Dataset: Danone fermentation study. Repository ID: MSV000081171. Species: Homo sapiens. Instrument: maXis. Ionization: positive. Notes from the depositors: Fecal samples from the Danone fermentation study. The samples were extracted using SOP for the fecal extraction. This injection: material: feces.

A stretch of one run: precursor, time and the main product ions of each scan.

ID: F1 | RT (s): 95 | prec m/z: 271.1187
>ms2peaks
[123.046,7]
[139.034,6]
[149.065,5]
[169.065,5]
[183.034,8]
[228.110,5]
[240.048,5]
[241.069,5]
[249.046,11]
[271.120,100]

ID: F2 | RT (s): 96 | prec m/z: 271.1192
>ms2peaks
[133.938,6]
[169.068,6]
[181.041,4]
[211.088,8]
[212.072,9]
[226.094,7]
[228.112,16]
[249.041,6]
[254.097,6]
[271.119,100]

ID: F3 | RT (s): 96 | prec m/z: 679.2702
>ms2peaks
[162.998,3]
[163.075,3]
[337.104,49]
[338.106,10]
[339.110,3]
[340.952,3]
[365.135,100]
[366.137,16]
[437.536,3]
[562.099,3]

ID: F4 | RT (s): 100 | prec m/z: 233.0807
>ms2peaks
[105.035,7]
[160.991,6]
[163.082,6]
[168.922,6]
[171.064,5]
[178.998,6]
[197.010,27]
[199.099,7]
[215.020,13]
[233.078,100]

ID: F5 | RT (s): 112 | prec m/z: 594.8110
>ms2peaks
[156.082,14]
[186.131,17]
[216.101,18]
[245.111,14]
[271.091,14]
[273.126,17]
[283.142,34]
[337.106,48]
[458.241,14]
[594.813,100]

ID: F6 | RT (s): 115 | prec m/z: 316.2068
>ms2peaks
[102.092,2]
[103.096,1]
[105.033,11]
[106.037,1]
[149.059,100]
[150.063,12]
[199.183,1]
[259.115,2]

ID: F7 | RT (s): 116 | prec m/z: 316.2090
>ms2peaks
[81.072,1]
[102.091,7]
[105.033,8]
[115.040,2]
[149.059,100]
[150.063,12]
[167.074,1]
[197.077,1]
[213.016,1]
[316.212,17]

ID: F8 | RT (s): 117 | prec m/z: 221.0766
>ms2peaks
[105.033,16]
[123.115,6]
[154.998,7]
[195.065,6]
[197.097,7]
[209.026,6]
[214.924,6]
[217.074,6]
[219.009,7]
[221.077,100]

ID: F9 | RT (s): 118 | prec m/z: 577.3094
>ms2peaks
[155.081,25]
[185.080,10]
[213.122,16]
[261.112,10]
[337.104,34]
[365.137,35]
[366.147,8]
[408.117,9]
[500.281,9]
[577.309,100]

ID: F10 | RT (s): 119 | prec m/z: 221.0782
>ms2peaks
[137.049,9]
[160.057,10]
[176.023,9]
[185.092,10]
[190.062,9]
[203.075,11]
[203.129,9]
[205.947,10]
[215.020,19]
[221.075,100]

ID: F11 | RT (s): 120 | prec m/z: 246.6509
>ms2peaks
[86.096,100]
[87.100,12]
[95.047,10]
[153.088,8]
[197.100,7]
[199.175,5]
[212.144,5]
[214.134,7]
[221.032,5]
[232.139,10]

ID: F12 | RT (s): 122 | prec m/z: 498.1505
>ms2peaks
[133.049,13]
[153.054,12]
[154.060,9]
[185.080,100]
[209.079,16]
[227.091,12]
[281.104,10]
[317.124,9]
[337.106,9]
[498.150,52]
